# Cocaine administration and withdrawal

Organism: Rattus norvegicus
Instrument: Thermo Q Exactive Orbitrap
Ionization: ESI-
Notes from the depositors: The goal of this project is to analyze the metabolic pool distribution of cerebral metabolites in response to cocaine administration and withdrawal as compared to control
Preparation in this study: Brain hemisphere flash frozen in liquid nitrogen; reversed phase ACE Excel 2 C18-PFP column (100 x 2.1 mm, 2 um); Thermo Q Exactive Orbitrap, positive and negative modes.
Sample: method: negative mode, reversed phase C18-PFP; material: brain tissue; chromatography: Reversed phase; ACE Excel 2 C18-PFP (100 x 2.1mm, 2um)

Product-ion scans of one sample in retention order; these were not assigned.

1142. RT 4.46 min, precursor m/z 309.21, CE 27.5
mass_to_charge <- c(247.17, 291.20, 248.17, 292.18, 265.20)
RelativeIntensity <- c(100, 53, 15, 7, 3)

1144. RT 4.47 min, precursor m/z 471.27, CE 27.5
mass_to_charge <- c(453.39, 341.41, 154.06, 452.32, 454.13, 426.32, 408.67, 380.88, 398.21, 377.11)
RelativeIntensity <- c(100, 56, 44, 39, 30, 26, 25, 17, 14, 14)

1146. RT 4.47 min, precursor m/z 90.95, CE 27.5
mass_to_charge <- c(90.94, 70.89, 59.02, 89.04)
RelativeIntensity <- c(100, 8, 3, 2)

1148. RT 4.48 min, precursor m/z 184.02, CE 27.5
mass_to_charge <- c(138.99, 89.07, 165.16, 140.13, 140.96, 101.02, 97.04, 68.93, 155.07, 153.21)
RelativeIntensity <- c(100, 56, 40, 20, 15, 10, 10, 9, 8, 7)

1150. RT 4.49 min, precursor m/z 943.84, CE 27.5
mass_to_charge <- c(620.41, 871.23, 621.40, 618.41, 761.85, 761.08, 870.44, 924.34, 907.51, 848.84)
RelativeIntensity <- c(100, 31, 23, 22, 20, 20, 17, 14, 12, 11)

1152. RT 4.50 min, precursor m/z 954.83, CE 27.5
mass_to_charge <- c(937.42, 928.71, 938.10, 931.24, 934.17, 642.35, 618.60, 922.31, 929.55, 620.39)
RelativeIntensity <- c(100, 32, 17, 15, 12, 10, 8, 7, 4, 4)

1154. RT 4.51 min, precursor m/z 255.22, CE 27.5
mass_to_charge <- c(222.12, 255.22, 211.10, 236.93, 193.07, 224.00, 226.03, 210.23, 192.15, 223.16)
RelativeIntensity <- c(100, 60, 53, 49, 44, 43, 32, 31, 26, 23)

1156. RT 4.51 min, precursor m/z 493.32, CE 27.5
mass_to_charge <- c(475.24, 373.31, 476.30, 457.27, 374.33, 450.46)
RelativeIntensity <- c(100, 41, 27, 9, 8, 4)

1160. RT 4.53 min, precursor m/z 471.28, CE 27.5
mass_to_charge <- c(453.28, 426.16, 454.24, 452.19, 353.15, 428.14, 436.21, 439.28, 409.29, 352.17)
RelativeIntensity <- c(100, 20, 18, 16, 16, 13, 10, 10, 10, 8)

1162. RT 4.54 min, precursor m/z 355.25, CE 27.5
mass_to_charge <- c(311.24, 307.13, 337.25, 309.26, 283.23, 338.11, 312.23, 281.34, 310.27, 336.36)
RelativeIntensity <- c(100, 77, 72, 72, 28, 24, 22, 20, 20, 17)

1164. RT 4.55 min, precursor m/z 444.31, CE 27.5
mass_to_charge <- c(400.32, 426.27, 145.94, 314.26, 427.16, 315.10, 128.01, 401.25, 271.15, 425.41)
RelativeIntensity <- c(100, 89, 69, 39, 30, 30, 27, 26, 25, 17)

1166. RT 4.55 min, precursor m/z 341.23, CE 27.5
mass_to_charge <- c(223.07, 297.14, 298.17, 241.22)
RelativeIntensity <- c(100, 17, 15, 4)

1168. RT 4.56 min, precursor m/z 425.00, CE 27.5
mass_to_charge <- c(363.06, 307.17, 380.19, 406.86, 289.13, 381.18)
RelativeIntensity <- c(100, 30, 14, 7, 6, 5)

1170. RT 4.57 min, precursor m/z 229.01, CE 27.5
mass_to_charge <- c(184.86, 188.86, 211.09, 183.08, 212.09, 169.14, 166.93, 229.19, 156.84)
RelativeIntensity <- c(100, 85, 82, 35, 11, 6, 5, 4, 3)

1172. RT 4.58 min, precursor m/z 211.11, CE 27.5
mass_to_charge <- c(154.03, 167.05)
RelativeIntensity <- c(100, 42)

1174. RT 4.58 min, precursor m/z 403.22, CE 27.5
mass_to_charge <- c(223.15, 359.21, 358.23, 384.16, 385.21, 340.94, 402.94, 335.02, 179.13, 297.33)
RelativeIntensity <- c(100, 19, 17, 16, 14, 13, 11, 10, 10, 10)

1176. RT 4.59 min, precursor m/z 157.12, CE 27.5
mass_to_charge <- c(157.03, 139.02, 113.00)
RelativeIntensity <- c(100, 2, 2)

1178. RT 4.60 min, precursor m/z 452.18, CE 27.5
mass_to_charge <- c(153.97, 297.14)
RelativeIntensity <- c(100, 33)

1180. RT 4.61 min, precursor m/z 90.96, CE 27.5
mass_to_charge <- c(90.91, 70.95, 59.01, 88.91)
RelativeIntensity <- c(100, 6, 5, 3)

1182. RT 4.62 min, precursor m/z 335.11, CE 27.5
mass_to_charge <- c(294.82, 275.29, 317.32, 273.30, 316.16, 187.24, 101.02, 289.41, 291.16, 299.34)
RelativeIntensity <- c(100, 49, 28, 27, 12, 10, 9, 9, 9, 8)

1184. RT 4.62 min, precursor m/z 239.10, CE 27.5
mass_to_charge <- c(221.09, 128.97, 195.20, 223.08, 83.02, 222.14, 137.06, 154.92)
RelativeIntensity <- c(100, 80, 10, 6, 5, 5, 5, 4)

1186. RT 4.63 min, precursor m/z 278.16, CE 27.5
mass_to_charge <- c(234.14, 235.20)
RelativeIntensity <- c(100, 5)

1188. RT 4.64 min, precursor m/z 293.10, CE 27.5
mass_to_charge <- c(236.08, 221.11)
RelativeIntensity <- c(100, 37)

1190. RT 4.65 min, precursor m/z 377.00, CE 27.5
mass_to_charge <- c(315.08, 358.97, 293.24)
RelativeIntensity <- c(100, 7, 4)

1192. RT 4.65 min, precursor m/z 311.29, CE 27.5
mass_to_charge <- c(249.34, 293.15, 250.32, 294.18)
RelativeIntensity <- c(100, 26, 8, 4)

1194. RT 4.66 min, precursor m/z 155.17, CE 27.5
mass_to_charge <- c(155.20, 127.01, 137.04, 110.94, 146.22, 125.00, 135.94, 112.60, 141.17, 94.98)
RelativeIntensity <- c(100, 8, 5, 4, 4, 2, 1, 1, 1, 1)

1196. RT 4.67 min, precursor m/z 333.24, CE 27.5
mass_to_charge <- c(287.16, 285.22, 288.25, 286.33, 205.19, 283.17, 315.24, 217.17, 203.16, 259.21)
RelativeIntensity <- c(100, 60, 17, 15, 8, 7, 6, 5, 4, 4)

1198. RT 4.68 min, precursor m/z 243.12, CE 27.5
mass_to_charge <- c(124.99, 169.09)
RelativeIntensity <- c(100, 24)

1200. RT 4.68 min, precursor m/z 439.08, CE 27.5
mass_to_charge <- c(333.17, 334.15, 395.11, 167.10, 422.22)
RelativeIntensity <- c(100, 19, 6, 6, 5)

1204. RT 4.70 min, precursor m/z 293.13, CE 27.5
mass_to_charge <- c(236.14, 193.20, 221.17, 249.11)
RelativeIntensity <- c(100, 46, 41, 38)

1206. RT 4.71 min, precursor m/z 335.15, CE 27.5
mass_to_charge <- c(273.21, 317.27, 291.26, 274.22, 294.95, 318.19, 299.26, 271.17, 292.22)
RelativeIntensity <- c(100, 66, 23, 15, 8, 8, 6, 4, 3)

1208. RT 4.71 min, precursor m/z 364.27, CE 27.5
mass_to_charge <- c(320.20, 246.20, 290.20, 247.26, 321.22)
RelativeIntensity <- c(100, 100, 12, 6, 6)

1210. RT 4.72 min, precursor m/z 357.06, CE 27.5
mass_to_charge <- c(314.15, 313.12, 339.15, 297.11)
RelativeIntensity <- c(100, 16, 14, 3)

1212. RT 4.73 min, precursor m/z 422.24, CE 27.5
mass_to_charge <- c(316.10, 256.05, 123.88, 232.02, 202.99, 317.09, 378.16, 257.17, 150.89, 402.91)
RelativeIntensity <- c(100, 49, 36, 30, 25, 21, 9, 6, 6, 4)

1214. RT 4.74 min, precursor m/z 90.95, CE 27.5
mass_to_charge <- c(90.89, 70.97, 58.99, 88.94)
RelativeIntensity <- c(100, 5, 4, 2)

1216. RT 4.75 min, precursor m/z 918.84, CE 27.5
mass_to_charge <- c(856.01, 903.18, 887.29, 899.75, 874.30, 901.46, 886.29, 855.31, 454.92, 494.46)
RelativeIntensity <- c(100, 78, 77, 66, 48, 44, 44, 32, 24, 20)

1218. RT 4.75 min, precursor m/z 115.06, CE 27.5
mass_to_charge <- c(114.92, 70.88, 96.96)
RelativeIntensity <- c(100, 10, 1)

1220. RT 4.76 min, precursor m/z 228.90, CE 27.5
mass_to_charge <- c(188.89, 184.45, 185.06, 211.04, 138.00, 183.03, 210.03, 197.05, 212.82, 169.16)
RelativeIntensity <- c(100, 58, 44, 9, 8, 6, 6, 5, 5, 3)

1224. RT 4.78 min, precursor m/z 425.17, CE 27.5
mass_to_charge <- c(381.13, 382.25)
RelativeIntensity <- c(100, 24)

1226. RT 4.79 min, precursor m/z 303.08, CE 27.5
mass_to_charge <- c(231.18, 259.19)
RelativeIntensity <- c(100, 13)

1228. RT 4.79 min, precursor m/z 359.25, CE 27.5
mass_to_charge <- c(297.23, 315.22, 341.16, 298.32, 316.32, 342.24, 271.26, 281.26, 217.27, 203.15)
RelativeIntensity <- c(100, 67, 44, 21, 16, 15, 8, 7, 5, 5)

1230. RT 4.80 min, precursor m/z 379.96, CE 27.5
mass_to_charge <- c(347.94)
RelativeIntensity <- c(100)

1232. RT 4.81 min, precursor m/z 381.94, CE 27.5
mass_to_charge <- c(349.98, 348.96)
RelativeIntensity <- c(100, 35)

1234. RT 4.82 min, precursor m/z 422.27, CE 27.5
mass_to_charge <- c(316.12, 256.00, 123.93, 317.10, 232.02, 202.95, 406.29, 257.20, 150.88)
RelativeIntensity <- c(100, 22, 22, 14, 14, 5, 4, 3, 3)

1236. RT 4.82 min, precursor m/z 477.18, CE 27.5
mass_to_charge <- c(433.23, 434.24, 359.15)
RelativeIntensity <- c(100, 19, 4)

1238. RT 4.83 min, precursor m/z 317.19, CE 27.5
mass_to_charge <- c(273.19, 272.18, 255.14)
RelativeIntensity <- c(100, 16, 7)

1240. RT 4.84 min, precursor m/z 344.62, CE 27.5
mass_to_charge <- c(281.42, 280.45, 282.52, 325.46, 279.44, 324.41, 326.48, 323.38, 271.23, 313.20)
RelativeIntensity <- c(100, 74, 49, 34, 34, 24, 18, 10, 6, 4)

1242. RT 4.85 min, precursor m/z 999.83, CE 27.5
mass_to_charge <- c(985.48, 980.42, 982.42)
RelativeIntensity <- c(100, 27, 4)

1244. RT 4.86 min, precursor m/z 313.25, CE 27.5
mass_to_charge <- c(251.22, 295.14, 252.22, 296.28)
RelativeIntensity <- c(100, 31, 6, 3)

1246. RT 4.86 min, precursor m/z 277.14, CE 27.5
mass_to_charge <- c(233.12, 205.12, 221.14, 234.24)
RelativeIntensity <- c(100, 46, 6, 5)

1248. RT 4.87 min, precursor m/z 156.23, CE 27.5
mass_to_charge <- c(156.17, 111.01, 112.89, 137.01, 127.00, 112.01, 139.16, 138.03, 125.02, 114.01)
RelativeIntensity <- c(100, 52, 48, 40, 12, 11, 11, 10, 10, 7)

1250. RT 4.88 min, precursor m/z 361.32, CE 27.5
mass_to_charge <- c(299.26, 343.28, 317.25, 300.24, 344.28, 318.31, 325.29)
RelativeIntensity <- c(100, 41, 26, 24, 9, 5, 4)

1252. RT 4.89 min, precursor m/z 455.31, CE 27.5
mass_to_charge <- c(336.22, 380.30, 411.27, 393.31, 340.25, 437.25, 381.47, 337.28, 323.36, 394.44)
RelativeIntensity <- c(100, 87, 86, 73, 51, 45, 28, 23, 21, 19)

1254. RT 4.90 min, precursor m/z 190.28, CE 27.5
mass_to_charge <- c(190.25, 189.19)
RelativeIntensity <- c(100, 4)

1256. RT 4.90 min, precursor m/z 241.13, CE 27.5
mass_to_charge <- c(128.99, 223.09, 111.08, 197.20, 195.13, 82.98, 221.31)
RelativeIntensity <- c(100, 74, 7, 5, 4, 4, 3)

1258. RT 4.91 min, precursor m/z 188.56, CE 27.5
mass_to_charge <- c(169.17, 168.26, 130.92, 125.19, 163.05, 57.04, 143.13, 157.05, 170.06, 171.17)
RelativeIntensity <- c(100, 17, 8, 6, 5, 5, 4, 4, 3, 3)

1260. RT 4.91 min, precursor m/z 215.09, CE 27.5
mass_to_charge <- c(197.08, 169.11, 179.17, 198.14, 195.16, 171.07)
RelativeIntensity <- c(100, 37, 7, 5, 5, 4)

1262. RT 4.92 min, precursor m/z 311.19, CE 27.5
mass_to_charge <- c(293.15, 294.27, 171.11, 211.20, 139.08, 193.16)
RelativeIntensity <- c(100, 8, 8, 5, 4, 4)

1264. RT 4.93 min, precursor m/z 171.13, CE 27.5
mass_to_charge <- c(171.15, 127.08, 153.05, 126.10)
RelativeIntensity <- c(100, 2, 1, 1)

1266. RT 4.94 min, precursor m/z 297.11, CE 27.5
mass_to_charge <- c(151.14, 225.06, 179.11, 133.12, 241.12, 253.04, 269.24)
RelativeIntensity <- c(100, 42, 4, 4, 3, 3, 3)

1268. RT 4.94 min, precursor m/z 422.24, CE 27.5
mass_to_charge <- c(316.07, 124.02, 256.05, 232.19, 203.02, 317.26, 151.01, 390.17, 314.34, 257.11)
RelativeIntensity <- c(100, 41, 31, 25, 19, 19, 6, 6, 6, 6)

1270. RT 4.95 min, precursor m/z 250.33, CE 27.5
mass_to_charge <- c(235.09, 250.14, 205.09, 220.14, 136.97, 193.18, 206.34, 207.14, 234.10, 236.14)
RelativeIntensity <- c(100, 95, 30, 28, 19, 14, 13, 13, 11, 9)

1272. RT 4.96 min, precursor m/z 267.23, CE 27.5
mass_to_charge <- c(223.10, 249.09, 179.02, 157.00, 181.14, 224.11, 195.18, 180.03, 166.99, 222.41)
RelativeIntensity <- c(100, 93, 92, 47, 23, 19, 13, 12, 12, 10)

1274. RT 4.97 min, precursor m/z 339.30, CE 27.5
mass_to_charge <- c(277.30, 321.23, 278.33, 265.12, 322.25, 320.51)
RelativeIntensity <- c(100, 36, 16, 15, 8, 3)

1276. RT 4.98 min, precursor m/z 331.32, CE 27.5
mass_to_charge <- c(313.27, 314.34, 331.27)
RelativeIntensity <- c(100, 25, 5)

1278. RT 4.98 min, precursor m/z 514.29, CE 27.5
mass_to_charge <- c(514.27, 496.22, 353.34, 354.43, 371.36, 432.44, 412.35, 512.37, 470.15, 430.26)
RelativeIntensity <- c(100, 11, 9, 3, 2, 2, 2, 2, 2, 2)

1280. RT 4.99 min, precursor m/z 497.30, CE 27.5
mass_to_charge <- c(417.27, 171.89, 418.21, 173.06, 479.24, 341.30)
RelativeIntensity <- c(100, 29, 28, 9, 5, 3)

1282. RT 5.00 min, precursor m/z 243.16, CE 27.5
mass_to_charge <- c(197.14, 225.16, 223.12, 207.11, 127.06, 224.22, 198.19, 99.07, 243.13, 97.06)
RelativeIntensity <- c(100, 21, 17, 15, 15, 10, 7, 7, 5, 4)

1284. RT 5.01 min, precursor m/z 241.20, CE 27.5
mass_to_charge <- c(223.08, 157.07, 197.18, 83.00, 224.14, 139.07)
RelativeIntensity <- c(100, 27, 17, 14, 8, 5)

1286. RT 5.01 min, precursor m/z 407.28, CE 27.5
mass_to_charge <- c(345.30, 343.24, 346.36, 344.44, 353.21, 289.18, 371.23, 327.36, 389.19, 325.23)
RelativeIntensity <- c(100, 74, 24, 20, 20, 13, 12, 11, 8, 7)

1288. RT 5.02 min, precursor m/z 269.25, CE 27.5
mass_to_charge <- c(251.21, 169.04, 252.19, 171.13, 197.15, 223.14, 233.23, 170.08)
RelativeIntensity <- c(100, 41, 15, 9, 9, 8, 3, 3)

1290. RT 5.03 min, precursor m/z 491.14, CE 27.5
mass_to_charge <- c(429.32, 473.24, 472.33, 445.90, 491.05, 474.24, 416.39, 447.28, 433.36, 319.27)
RelativeIntensity <- c(100, 46, 11, 7, 5, 5, 5, 4, 4, 4)

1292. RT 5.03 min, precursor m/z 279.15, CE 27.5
mass_to_charge <- c(261.07, 233.12, 235.15, 234.12, 262.12)
RelativeIntensity <- c(100, 94, 5, 4, 3)

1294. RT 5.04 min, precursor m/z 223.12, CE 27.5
mass_to_charge <- c(140.91, 96.04, 123.84, 205.20, 195.13, 223.01)
RelativeIntensity <- c(100, 13, 10, 7, 4, 4)

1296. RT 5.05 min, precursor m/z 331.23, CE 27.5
mass_to_charge <- c(313.26, 314.32, 331.29)
RelativeIntensity <- c(100, 23, 5)

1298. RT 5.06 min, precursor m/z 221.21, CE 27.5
mass_to_charge <- c(177.07, 203.25, 123.08)
RelativeIntensity <- c(100, 8, 5)

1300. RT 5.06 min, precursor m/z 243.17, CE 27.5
mass_to_charge <- c(197.07, 141.06, 225.13, 198.12, 223.10, 207.21, 199.23, 85.00)
RelativeIntensity <- c(100, 14, 13, 10, 9, 8, 3, 3)

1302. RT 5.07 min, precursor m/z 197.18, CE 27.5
mass_to_charge <- c(197.11, 179.20, 164.99, 152.96, 154.03, 180.16, 97.04, 59.05, 181.01)
RelativeIntensity <- c(100, 22, 2, 2, 2, 1, 1, 1, 1)

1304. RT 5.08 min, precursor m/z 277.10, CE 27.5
mass_to_charge <- c(233.17, 205.17)
RelativeIntensity <- c(100, 45)

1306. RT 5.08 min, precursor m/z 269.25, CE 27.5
mass_to_charge <- c(251.12, 225.17, 141.00, 139.07, 157.10, 252.31, 226.31, 127.13, 155.03, 223.19)
RelativeIntensity <- c(100, 99, 49, 27, 27, 19, 15, 12, 12, 7)

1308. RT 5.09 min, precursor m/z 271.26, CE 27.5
mass_to_charge <- c(253.18, 225.17, 211.12, 226.21, 254.18, 252.10, 212.25, 209.18, 271.29, 183.16)
RelativeIntensity <- c(100, 74, 24, 23, 15, 12, 6, 6, 3, 3)

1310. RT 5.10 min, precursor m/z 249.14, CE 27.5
mass_to_charge <- c(205.15, 206.12)
RelativeIntensity <- c(100, 9)

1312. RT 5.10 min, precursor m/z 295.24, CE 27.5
mass_to_charge <- c(277.13, 185.05, 278.27, 251.19, 183.15, 237.22)
RelativeIntensity <- c(100, 65, 12, 7, 5, 5)

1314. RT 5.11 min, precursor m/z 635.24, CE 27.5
mass_to_charge <- c(407.27, 481.36, 543.32, 408.31, 463.22, 307.12, 381.11, 227.07, 253.34, 482.29)
RelativeIntensity <- c(100, 25, 15, 12, 9, 9, 5, 4, 3, 3)

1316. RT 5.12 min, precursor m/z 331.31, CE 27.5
mass_to_charge <- c(313.27, 314.31, 331.34)
RelativeIntensity <- c(100, 23, 5)

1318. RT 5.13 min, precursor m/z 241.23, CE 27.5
mass_to_charge <- c(141.02)
RelativeIntensity <- c(100)

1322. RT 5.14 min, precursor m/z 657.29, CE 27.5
mass_to_charge <- c(481.29, 565.25, 329.04, 245.10, 482.42, 566.23, 253.18, 403.02, 381.10)
RelativeIntensity <- c(100, 51, 43, 32, 23, 13, 10, 8, 4)

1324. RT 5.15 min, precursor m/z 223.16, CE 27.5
mass_to_charge <- c(205.14, 223.05, 178.23, 203.16, 179.07)
RelativeIntensity <- c(100, 38, 15, 4, 4)

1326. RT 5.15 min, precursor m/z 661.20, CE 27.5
mass_to_charge <- c(433.28, 507.33, 569.30, 434.36, 489.26, 307.09, 279.20, 381.19, 508.43)
RelativeIntensity <- c(100, 22, 14, 11, 8, 6, 6, 4, 4)

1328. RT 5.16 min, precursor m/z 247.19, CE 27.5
mass_to_charge <- c(203.10, 149.13, 229.25)
RelativeIntensity <- c(100, 10, 3)

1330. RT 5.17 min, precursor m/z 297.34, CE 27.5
mass_to_charge <- c(279.19, 185.05, 169.08, 197.13, 280.28, 251.25, 179.10, 170.12, 198.17)
RelativeIntensity <- c(100, 29, 27, 20, 18, 8, 5, 3, 3)

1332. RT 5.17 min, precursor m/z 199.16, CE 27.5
mass_to_charge <- c(199.11, 181.14)
RelativeIntensity <- c(100, 1)

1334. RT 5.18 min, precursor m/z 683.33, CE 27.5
mass_to_charge <- c(507.30, 591.15, 328.98, 245.01, 508.26, 279.21, 592.26, 403.06, 381.15)
RelativeIntensity <- c(100, 50, 42, 31, 25, 12, 11, 6, 4)

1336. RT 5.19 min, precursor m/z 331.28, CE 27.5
mass_to_charge <- c(313.32, 314.30, 279.26, 331.29)
RelativeIntensity <- c(100, 24, 5, 5)

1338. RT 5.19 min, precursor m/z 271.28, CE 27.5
mass_to_charge <- c(225.21, 253.19, 155.05, 251.24, 235.20, 226.24, 252.34, 99.04, 97.11)
RelativeIntensity <- c(100, 21, 20, 18, 14, 12, 8, 6, 5)

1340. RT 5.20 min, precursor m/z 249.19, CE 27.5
mass_to_charge <- c(205.10, 231.26, 150.96)
RelativeIntensity <- c(100, 16, 5)

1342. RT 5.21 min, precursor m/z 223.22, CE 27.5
mass_to_charge <- c(205.07, 179.04, 223.11, 177.30, 208.17, 206.13, 203.17, 195.14, 204.09, 82.97)
RelativeIntensity <- c(100, 31, 17, 6, 5, 5, 4, 4, 4, 3)

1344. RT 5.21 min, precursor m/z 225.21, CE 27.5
mass_to_charge <- c(225.16, 207.18, 208.25)
RelativeIntensity <- c(100, 7, 1)

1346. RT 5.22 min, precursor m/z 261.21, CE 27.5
mass_to_charge <- c(217.18, 163.15, 243.19)
RelativeIntensity <- c(100, 12, 6)

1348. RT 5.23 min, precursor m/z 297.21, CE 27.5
mass_to_charge <- c(253.24, 182.96, 139.09, 155.03, 254.28, 297.33, 184.11, 225.20, 279.25, 251.25)
RelativeIntensity <- c(100, 31, 25, 24, 18, 7, 5, 4, 4, 4)

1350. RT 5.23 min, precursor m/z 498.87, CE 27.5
mass_to_charge <- c(249.22, 225.29, 481.38, 250.34, 425.40, 455.04, 426.17, 428.41, 413.09, 301.40)
RelativeIntensity <- c(100, 43, 40, 25, 24, 21, 21, 11, 11, 10)

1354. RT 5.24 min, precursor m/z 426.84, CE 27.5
mass_to_charge <- c(319.21, 320.30, 321.34, 368.37, 407.36, 383.30, 363.24, 382.32)
RelativeIntensity <- c(100, 22, 7, 5, 4, 4, 4, 3)

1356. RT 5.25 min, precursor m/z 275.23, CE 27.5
mass_to_charge <- c(231.20, 177.19, 257.24)
RelativeIntensity <- c(100, 13, 7)

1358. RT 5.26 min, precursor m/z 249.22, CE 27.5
mass_to_charge <- c(205.21, 151.09, 231.13)
RelativeIntensity <- c(100, 5, 5)

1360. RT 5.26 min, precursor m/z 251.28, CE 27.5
mass_to_charge <- c(233.16, 251.32, 234.22, 231.23, 206.22)
RelativeIntensity <- c(100, 16, 11, 5, 5)

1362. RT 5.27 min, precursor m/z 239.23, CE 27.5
mass_to_charge <- c(239.20, 221.22, 222.11, 83.02, 223.02)
RelativeIntensity <- c(100, 13, 2, 1, 1)

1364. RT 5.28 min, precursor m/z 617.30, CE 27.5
mass_to_charge <- c(437.29, 301.24, 315.05, 241.03, 257.28, 438.25, 302.33, 316.15, 222.92, 258.24)
RelativeIntensity <- c(100, 88, 72, 37, 23, 19, 18, 7, 6, 4)

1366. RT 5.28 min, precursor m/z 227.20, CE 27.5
mass_to_charge <- c(227.14, 209.21, 171.08, 152.92)
RelativeIntensity <- c(100, 3, 1, 1)

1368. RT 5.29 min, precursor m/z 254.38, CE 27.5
mass_to_charge <- c(254.39, 234.49, 233.61, 197.35, 209.17, 211.27, 235.55)
RelativeIntensity <- c(100, 25, 18, 14, 6, 5, 2)

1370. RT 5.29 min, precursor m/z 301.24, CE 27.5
mass_to_charge <- c(257.35, 203.15)
RelativeIntensity <- c(100, 3)

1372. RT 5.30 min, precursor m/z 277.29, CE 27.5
mass_to_charge <- c(233.19, 259.17, 275.19, 257.27, 179.20, 234.14)
RelativeIntensity <- c(100, 27, 4, 4, 4, 4)

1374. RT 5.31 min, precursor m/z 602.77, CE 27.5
mass_to_charge <- c(277.16, 301.25, 257.28, 259.16, 587.44, 323.29, 302.06, 574.72, 545.46, 275.43)
RelativeIntensity <- c(100, 97, 40, 7, 6, 5, 4, 4, 4, 3)

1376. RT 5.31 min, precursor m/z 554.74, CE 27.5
mass_to_charge <- c(277.26, 253.17, 278.36, 254.23, 498.56)
RelativeIntensity <- c(100, 71, 18, 9, 3)

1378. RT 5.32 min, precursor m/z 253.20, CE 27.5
mass_to_charge <- c(253.19, 235.22)
RelativeIntensity <- c(100, 1)

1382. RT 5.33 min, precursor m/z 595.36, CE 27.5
mass_to_charge <- c(279.18, 415.17, 315.03, 240.95, 280.28, 416.26, 222.91)
RelativeIntensity <- c(100, 69, 45, 40, 15, 12, 4)

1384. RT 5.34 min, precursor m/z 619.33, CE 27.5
mass_to_charge <- c(303.20, 439.22, 315.03, 241.06, 304.36, 440.31, 259.27, 222.85, 457.38)
RelativeIntensity <- c(100, 70, 43, 38, 19, 13, 9, 6, 4)

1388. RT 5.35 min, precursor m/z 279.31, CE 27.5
mass_to_charge <- c(261.20, 262.32, 259.22, 279.22)
RelativeIntensity <- c(100, 14, 4, 3)

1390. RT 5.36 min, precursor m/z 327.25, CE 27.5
mass_to_charge <- c(283.27, 191.21)
RelativeIntensity <- c(100, 8)
